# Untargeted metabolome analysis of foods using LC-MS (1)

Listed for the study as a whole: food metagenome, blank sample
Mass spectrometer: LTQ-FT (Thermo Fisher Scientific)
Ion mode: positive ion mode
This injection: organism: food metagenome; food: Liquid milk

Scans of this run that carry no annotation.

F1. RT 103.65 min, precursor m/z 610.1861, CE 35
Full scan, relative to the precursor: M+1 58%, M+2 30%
#mz,RA
263.8901,57
266.9814,79
297.2468,47
309.3638,35
355.1842,1000
357.9977,87
371.1658,93
454.3165,67
542.1618,102
546.5510,65
549.6581,31
560.8135,67
576.9506,39
592.4568,49

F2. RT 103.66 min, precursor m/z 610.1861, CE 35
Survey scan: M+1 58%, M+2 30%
#mz,RA
221.0473,53
224.0762,31
267.0701,85
268.0369,67
281.2288,89
355.1234,1000
356.1194,494
372.0415,31
416.1686,38
465.2131,40
523.3072,32
561.4424,75
564.9677,58
567.8236,34
577.1529,32
579.2410,140
592.6218,84
593.7104,40

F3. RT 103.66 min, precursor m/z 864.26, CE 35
#mz,RA
265.2214,319
267.0895,256
277.2656,204
287.0072,440
309.2097,336
312.9932,426
406.0999,98
429.1713,454
461.2568,120
484.0583,158
577.0281,543
600.9186,194
626.2878,123
699.1710,108
710.3622,635
743.2661,290
803.4108,287
815.0156,1000
836.2180,179
846.3680,87
847.5964,686

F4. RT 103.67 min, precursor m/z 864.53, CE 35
#mz,RA
265.0736,46
266.8347,65
281.2173,71
329.1999,63
355.1478,129
373.2915,44
444.6741,75
476.9243,60
503.0405,64
551.8532,81
567.3740,63
609.0958,37
611.4169,46
743.3420,330
796.7220,42
827.1199,41
832.4713,60
847.3314,1000
848.9706,37

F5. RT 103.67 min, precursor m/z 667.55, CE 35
#mz,RA
401.2011,221
457.3757,106
470.2279,42
498.1928,71
509.2590,35
521.3752,46
523.5955,1000
541.0698,277
579.3359,57
597.3165,182
609.5993,34
636.1450,47
649.5450,36

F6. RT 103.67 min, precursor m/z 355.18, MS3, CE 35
#mz,RA
267.1056,1000
285.0881,162

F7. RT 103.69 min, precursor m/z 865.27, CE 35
#mz,RA
267.2336,83
281.0534,173
311.0864,169
314.7963,50
329.2915,158
353.2685,99
355.0855,114
355.9783,56
371.0152,93
372.1396,80
374.4424,53
430.4240,113
445.0222,50
446.1336,51
477.1609,92
478.3233,74
489.2784,129
503.0919,60
505.2415,72
513.1531,53
519.0561,75
551.2697,55
567.2774,46
587.1514,100
655.1935,83
700.2524,48
725.8880,74
743.3190,634
744.7358,91
777.6096,59
804.3633,71
815.4870,190
819.5984,129
829.4271,83
847.3135,1000
848.3332,254

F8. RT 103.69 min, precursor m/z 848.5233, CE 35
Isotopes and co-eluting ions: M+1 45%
#mz,RA
253.0785,58
297.1410,63
299.2925,64
311.3054,95
329.2285,111
373.4568,76
396.3979,31
397.2763,40
419.2225,39
478.5115,56
522.4175,52
551.4674,43
592.8692,63
595.4438,33
630.3169,91
699.3262,245
727.2812,73
742.4931,58
752.7672,54
770.0219,56
780.4095,70
786.2720,59
787.6061,98
803.2014,96
804.8597,35
811.9194,174
812.7950,118
828.9120,123
831.3723,1000

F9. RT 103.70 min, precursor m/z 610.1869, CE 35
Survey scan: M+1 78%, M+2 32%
#mz,RA
220.9857,66
252.0895,52
266.9583,130
268.0269,65
281.1313,135
355.0618,1000
356.1823,213
372.3789,66
416.1556,37
489.9905,68
507.5200,37
550.9333,41
561.3399,65
579.2675,70
592.3297,67
593.6173,104

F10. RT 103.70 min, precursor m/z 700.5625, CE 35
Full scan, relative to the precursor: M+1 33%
#mz,RA
221.2152,142
256.9274,60
263.0935,91
264.9554,139
281.1403,184
286.9371,96
311.3741,156
331.3314,104
334.2175,132
343.3722,132
358.9427,179
431.8206,63
432.8766,114
457.5299,246
459.1149,116
488.9624,86
501.2421,209
530.2656,146
534.4142,58
536.2531,177
551.5374,127
568.1786,63
579.1752,86
583.8089,215
595.2936,158
612.3079,104
627.5586,387
642.9106,99
651.1507,161
682.8773,122
683.4824,1000

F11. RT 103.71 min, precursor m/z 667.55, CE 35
#mz,RA
311.3795,146
369.0012,37
383.4127,394
389.4341,41
401.1945,158
457.3151,80
523.5143,1000
540.9508,329
547.7347,37
586.6054,58
597.4211,176
607.5064,34
649.5357,197

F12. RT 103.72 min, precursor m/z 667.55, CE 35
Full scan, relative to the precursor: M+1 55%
#mz,RA
381.3221,62
383.4429,766
400.7684,53
401.4586,94
457.4995,153
471.9692,39
473.4858,31
485.7178,40
495.5116,63
521.5257,31
523.6207,1000
540.9838,468
541.6882,59
562.8643,45
597.4547,180
607.4394,114
650.7194,49

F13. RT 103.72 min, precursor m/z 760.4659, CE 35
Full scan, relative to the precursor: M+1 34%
#mz,RA
225.1628,51
355.3339,35
373.3639,51
479.1277,34
549.4093,36
611.2085,49
639.2990,150
742.3266,65
743.3644,1000

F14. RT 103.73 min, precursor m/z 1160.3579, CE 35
#mz,RA
556.8839,1000
873.0466,494
1020.2167,653
1050.7106,217

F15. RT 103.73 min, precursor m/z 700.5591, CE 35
#mz,RA
238.8737,71
285.1549,60
286.9270,165
343.2462,51
356.9000,48
413.2880,36
433.1462,118
445.4831,55
473.3933,35
491.1246,241
524.2896,34
549.5908,43
551.5484,67
562.6208,42
577.2256,45
611.2587,39
615.3145,69
639.0956,49
644.7365,39
650.2737,33
655.3383,47
664.3601,85
669.2515,105
683.2653,1000

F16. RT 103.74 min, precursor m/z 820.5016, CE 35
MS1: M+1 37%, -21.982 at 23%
#mz,RA
219.8369,72
329.1681,35
497.7485,32
549.6917,47
566.8935,32
655.6230,55
699.2635,433
715.3931,51
788.2084,30
788.8873,51
802.1230,34
803.2519,1000

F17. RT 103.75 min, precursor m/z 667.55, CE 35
#mz,RA
311.2718,162
351.6766,88
383.2618,720
457.1251,449
523.5925,1000
541.1561,573
541.9724,203
562.8181,395
596.9536,104
597.5729,169
635.5696,183
649.4974,84

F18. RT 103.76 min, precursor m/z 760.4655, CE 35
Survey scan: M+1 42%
#mz,RA
297.3082,41
353.1627,57
373.2557,120
503.4777,45
507.3303,31
550.9725,52
611.3249,103
639.2044,76
642.9074,31
655.1923,59
699.3493,42
711.4180,37
723.5607,49
724.7334,35
743.3110,1000

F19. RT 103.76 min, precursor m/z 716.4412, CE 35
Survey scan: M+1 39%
#mz,RA
251.3114,31
321.2901,39
349.3305,32
396.9716,32
430.7776,128
462.9654,33
490.1762,36
510.4507,34
566.9200,65
589.4289,32
595.3185,237
597.4930,34
614.6101,58
658.6434,113
671.5147,33
697.9345,137
698.6783,68
699.3077,1000
700.0943,50

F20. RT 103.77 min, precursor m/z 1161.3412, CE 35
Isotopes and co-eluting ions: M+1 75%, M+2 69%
#mz,RA
428.9310,539
464.1975,334
764.7609,209
871.7808,334
957.7764,215
1018.5601,302
1024.2344,175
1068.7478,188
1072.7030,167
1085.9901,1000
1118.4161,950
1128.6504,150

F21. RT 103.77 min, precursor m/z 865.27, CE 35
#mz,RA
268.9983,30
353.1957,70
355.4072,187
371.1859,40
441.3579,76
444.7211,98
446.0181,37
521.0817,168
566.9599,65
648.7239,49
653.1284,39
669.9632,30
671.1323,53
691.9572,30
715.3567,38
729.3833,64
730.6224,67
743.2879,437
744.0887,163
748.9261,46
759.3221,74
786.0798,75
798.1752,90
812.1135,32
815.4973,167
816.1711,92
831.6469,56
833.8062,33
836.7979,51
847.4106,1000
848.3945,165

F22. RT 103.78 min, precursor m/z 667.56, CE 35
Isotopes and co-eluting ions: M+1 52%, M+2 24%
#mz,RA
310.8293,34
367.6708,66
383.4177,690
400.9512,206
441.4814,83
457.3633,236
499.3912,56
521.7584,42
523.6437,1000
541.1268,560
563.4228,33
579.1907,72
597.4247,180
607.4000,68
611.8110,33
649.4627,102

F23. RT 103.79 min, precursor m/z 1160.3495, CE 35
#mz,RA
321.0258,74
358.3143,83
370.6841,324
379.4398,494
424.4064,175
429.0764,216
712.1932,400
763.4873,1000
881.3326,87
1112.2876,263
1119.2031,219
1143.7048,587

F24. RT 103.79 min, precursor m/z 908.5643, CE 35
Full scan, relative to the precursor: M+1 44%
#mz,RA
269.3019,80
332.3329,154
459.5123,142
521.3688,217
522.7299,163
625.4083,66
664.1851,209
743.2566,227
787.5028,825
820.0278,192
833.2300,401
847.0522,119
891.4050,1000

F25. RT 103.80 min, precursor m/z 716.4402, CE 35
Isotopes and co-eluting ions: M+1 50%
#mz,RA
265.0166,39
356.8690,36
371.1782,36
373.1035,55
447.2376,33
463.1434,57
507.6096,30
551.5197,64
567.2760,62
595.2412,65
649.7135,53
655.2653,34
667.5616,38
681.1371,32
697.6555,37
699.3754,1000

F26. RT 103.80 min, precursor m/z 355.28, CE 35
#mz,RA
108.9537,105
123.0421,129
209.8041,62
211.0423,679
225.0078,69
285.1180,92
319.2919,46
326.7504,117
337.3331,1000

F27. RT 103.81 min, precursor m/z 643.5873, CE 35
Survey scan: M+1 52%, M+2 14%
#mz,RA
199.0377,67
202.8787,73
210.9916,90
237.1221,187
287.1322,69
298.3643,294
302.0434,88
344.8090,91
360.0498,97
371.1828,115
375.4008,159
381.0417,101
388.1187,276
417.9041,82
433.1646,104
434.0634,218
438.1160,65
446.0449,161
472.5790,244
491.6665,82
503.3065,77
508.3055,405
511.0750,138
520.6706,61
527.4470,148
558.0598,336
558.7332,391
594.0724,125
598.5908,121
601.3771,86
607.7067,82
608.5401,101
611.4501,65
612.2595,904
625.2488,254
626.2656,1000

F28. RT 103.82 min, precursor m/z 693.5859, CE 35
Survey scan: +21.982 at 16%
#mz,RA
383.0983,33
411.5027,511
428.8829,129
434.9849,34
456.0279,31
457.0142,54
465.4417,402
484.9169,139
521.6394,1000
538.8528,245
539.4612,98
559.5779,74
560.6653,33
586.4777,35
606.2354,104
649.1237,40
662.2943,57
675.3028,54

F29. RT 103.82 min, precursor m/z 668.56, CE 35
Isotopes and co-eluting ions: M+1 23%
#mz,RA
205.2170,88
236.8958,39
330.8077,52
342.0430,39
365.0775,162
367.2531,36
383.2803,388
384.3499,750
398.2202,47
401.2136,100
402.1265,92
423.4641,49
439.4871,42
452.2013,101
457.4960,180
458.3522,112
463.5021,45
464.3094,31
508.7634,51
523.5533,1000
524.6760,855
541.1166,272
542.2138,355
550.2788,37
563.7432,81
583.8912,121
587.6035,44
597.6536,151
598.4899,69
601.4597,146
619.5540,48
637.3892,33
649.5969,159
650.9737,65

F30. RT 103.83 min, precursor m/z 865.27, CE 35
#mz,RA
267.0518,234
277.2063,67
326.0236,54
329.1909,132
333.0428,50
342.7312,94
356.1476,101
371.0514,127
415.2476,55
445.1777,44
446.1115,79
460.4282,136
463.5179,46
477.2220,97
520.1602,181
539.4097,85
593.5811,64
609.0905,87
637.6942,48
643.9413,46
699.7693,149
717.7247,186
743.2558,346
744.1048,186
751.8166,47
755.4695,48
759.0128,108
760.3586,149
769.2980,57
797.2867,48
801.3989,88
802.9622,132
814.1425,68
828.8353,68
847.3333,1000
848.3568,198

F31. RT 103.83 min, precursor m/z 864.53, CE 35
#mz,RA
228.7916,32
265.1930,50
267.1037,82
268.8450,79
280.8578,33
313.3299,46
324.9880,48
353.2831,38
355.1437,367
371.0481,46
373.3137,87
428.9927,33
445.2859,92
463.6598,63
477.3660,48
502.9805,37
520.9266,137
531.4672,62
559.3257,32
576.4964,36
583.3823,99
593.1136,175
605.6068,85
609.1040,47
639.0309,135
743.1965,469
762.6548,34
778.5045,53
788.8017,36
796.7545,108
814.8080,51
829.3024,167
832.5184,178
845.9679,40
847.4416,1000
854.9504,84

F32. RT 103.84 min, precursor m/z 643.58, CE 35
#mz,RA
222.7934,87
264.8585,240
267.0501,217
282.1891,326
372.1665,368
383.7512,240
396.3067,186
430.2277,638
436.1763,303
507.1158,292
508.3982,1000
530.2280,296
532.3304,541
534.4126,401
548.4120,355
550.1503,376
553.2774,417
576.7399,184
589.6900,206
594.0567,88
612.3524,378
626.1843,355

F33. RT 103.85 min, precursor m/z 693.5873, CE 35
#mz,RA
325.2806,35
364.9858,44
411.4633,387
429.0348,59
429.7689,59
439.4756,49
467.4608,201
485.1999,85
493.5912,66
511.3364,48
521.5526,1000
539.2180,295
559.3877,88
563.4233,35
589.6455,59
633.3292,46
661.9605,73
674.8925,56

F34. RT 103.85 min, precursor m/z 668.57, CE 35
#mz,RA
383.3192,398
384.4370,252
401.1280,151
402.0000,52
423.3104,93
457.4429,97
508.3961,43
510.9689,49
523.0031,171
523.6047,545
524.6226,1000
541.1238,216
542.1661,409
548.6780,30
563.6611,67
597.4405,136
598.2779,167
619.3550,34
622.9435,67
637.3862,109
649.3643,56
650.5125,31

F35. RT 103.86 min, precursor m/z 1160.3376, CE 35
#mz,RA
340.8474,67
445.3833,358
447.1832,393
502.7727,302
543.7953,268
631.1799,203
637.2725,475
767.3859,341
789.6802,502
796.7710,224
870.1302,449
896.1299,184
915.0206,289
976.6982,276
993.9629,229
1056.3444,589
1080.9298,1000
1088.0862,308
1095.1835,849
1101.9141,983

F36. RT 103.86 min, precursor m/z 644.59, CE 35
#mz,RA
280.1159,184
309.2341,81
352.3213,89
357.2960,147
371.9196,50
394.3694,338
404.7628,117
452.5217,105
455.4768,1000
456.5509,250
458.3199,160
459.1560,781
493.0670,198
494.0237,121
517.3314,104
523.3633,195
524.5886,97
533.3370,73
582.3919,170
595.1675,200
609.1639,344
626.8962,641

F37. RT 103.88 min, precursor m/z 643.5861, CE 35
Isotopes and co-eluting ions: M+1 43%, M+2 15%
#mz,RA
263.9263,135
267.9642,68
287.0219,174
312.3060,123
317.3840,314
322.9936,96
353.3103,105
356.3553,178
357.2204,62
371.0483,205
381.0349,38
391.9550,104
418.0019,194
418.9423,476
433.2578,440
434.3547,264
464.8057,85
466.8323,190
492.6699,68
507.2674,462
508.1960,625
515.3592,132
524.4677,125
540.8281,205
548.2805,111
563.3967,135
567.0414,141
594.7330,97
599.4291,321
611.1771,290
612.3172,1000
626.0986,306

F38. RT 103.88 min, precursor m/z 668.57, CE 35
#mz,RA
384.3800,108
402.2426,54
523.6127,481
524.6485,1000
540.7701,49
541.8535,339
557.2844,31
563.9663,61
597.5436,36
598.3929,126
601.4383,53
637.5552,31
650.5633,83

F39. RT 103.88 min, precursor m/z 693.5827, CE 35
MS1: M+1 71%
#mz,RA
285.0237,54
354.9981,70
359.0867,32
370.7369,41
387.2420,64
405.1819,42
428.9450,54
433.2650,34
451.0392,34
457.3929,31
467.5554,225
490.1479,34
511.2834,62
521.5945,1000
539.2978,318
565.0248,75
572.4151,54
662.0449,39

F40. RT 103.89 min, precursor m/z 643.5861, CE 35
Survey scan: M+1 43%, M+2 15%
#mz,RA
261.1490,82
299.1922,70
306.2189,38
330.9372,49
373.0143,76
375.3194,37
387.3557,56
389.0521,38
405.7723,59
433.4781,182
448.4858,58
490.8860,55
523.2508,305
568.8054,62
577.3597,277
581.2347,43
594.9819,142
599.5870,101
616.5002,105
627.1501,1000
